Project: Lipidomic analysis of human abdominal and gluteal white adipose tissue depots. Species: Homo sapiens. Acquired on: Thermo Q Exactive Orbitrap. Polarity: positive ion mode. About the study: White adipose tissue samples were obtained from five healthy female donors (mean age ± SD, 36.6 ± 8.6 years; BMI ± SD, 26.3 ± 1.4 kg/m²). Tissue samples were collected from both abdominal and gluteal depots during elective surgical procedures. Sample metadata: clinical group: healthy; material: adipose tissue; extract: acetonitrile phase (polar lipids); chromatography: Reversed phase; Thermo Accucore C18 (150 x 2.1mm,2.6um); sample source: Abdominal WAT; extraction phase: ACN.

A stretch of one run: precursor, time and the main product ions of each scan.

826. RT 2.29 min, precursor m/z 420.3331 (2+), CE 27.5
66.222:33  89.060:42  95.086:27
109.102:23  121.102:24  123.117:55
133.086:28  135.117:100  191.180:48
195.123:100  202.108:42  216.123:54
312.715:52  313.217:23

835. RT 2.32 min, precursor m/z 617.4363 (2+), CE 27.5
87.045:20  89.060:100  96.963:51
105.070:28  133.086:90  149.118:22
177.113:27  357.148:10  482.149:10
507.439:11  585.417:9  925.106:9
1075.934:10  1132.502:9

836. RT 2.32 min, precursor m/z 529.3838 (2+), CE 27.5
80.055:5  85.102:19  87.045:17
89.060:100  97.102:4  102.068:7
107.071:7  117.091:10  124.081:6
131.071:5  133.086:84  149.118:16
177.113:30  221.139:8

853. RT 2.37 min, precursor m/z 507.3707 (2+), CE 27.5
71.086:15  85.102:18  87.045:15
89.060:100  102.068:8  107.071:7
117.091:8  124.081:7  133.086:84
149.118:17  164.921:7  177.113:28
221.139:7  371.163:14

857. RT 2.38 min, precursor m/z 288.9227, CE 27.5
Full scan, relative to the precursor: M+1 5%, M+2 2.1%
90.977:100  96.963:2  220.935:11

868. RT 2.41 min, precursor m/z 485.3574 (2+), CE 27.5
71.086:21  85.102:20  87.045:12
89.060:100  102.068:8  107.071:6
117.091:5  121.065:6  124.081:8
133.086:80  149.118:18  164.921:15
177.113:32  365.106:6

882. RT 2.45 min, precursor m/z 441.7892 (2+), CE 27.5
81.071:20  102.092:95  123.117:70
202.108:47  216.124:98  220.935:20
234.178:27  284.186:26  284.684:49
334.728:100  335.230:29  441.789:45
485.287:28  585.377:26

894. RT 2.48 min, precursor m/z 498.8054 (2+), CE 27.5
89.060:10  123.117:46  164.921:58
184.134:12  202.108:29  216.124:100
226.952:14  284.684:35  291.194:17
294.879:27  362.867:15  391.745:34
485.286:14  699.409:15

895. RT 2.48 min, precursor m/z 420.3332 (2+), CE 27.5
66.222:33  89.060:37  95.086:27
121.102:25  123.117:36  133.086:28
135.117:99  191.180:36  195.123:100
202.108:28  216.124:42  294.880:30
312.715:41  313.217:37

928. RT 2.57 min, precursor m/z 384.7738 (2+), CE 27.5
66.361:16  81.071:14  86.097:10
102.092:100  123.117:29  135.044:15
202.108:16  234.178:19  284.186:8
328.146:15  334.728:25  335.231:15
384.773:42  585.376:26

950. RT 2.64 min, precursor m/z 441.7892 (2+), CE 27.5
81.071:23  89.060:22  102.092:88
123.117:80  202.108:38  216.124:96
234.178:27  284.186:23  284.684:43
334.728:100  335.230:25  357.148:25
441.789:46  585.376:24

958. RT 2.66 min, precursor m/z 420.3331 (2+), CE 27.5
89.060:28  96.963:36  123.117:32
133.086:35  135.117:100  153.128:23
171.139:23  191.180:44  195.123:99
202.108:34  216.124:41  294.879:22
312.715:34  313.217:32
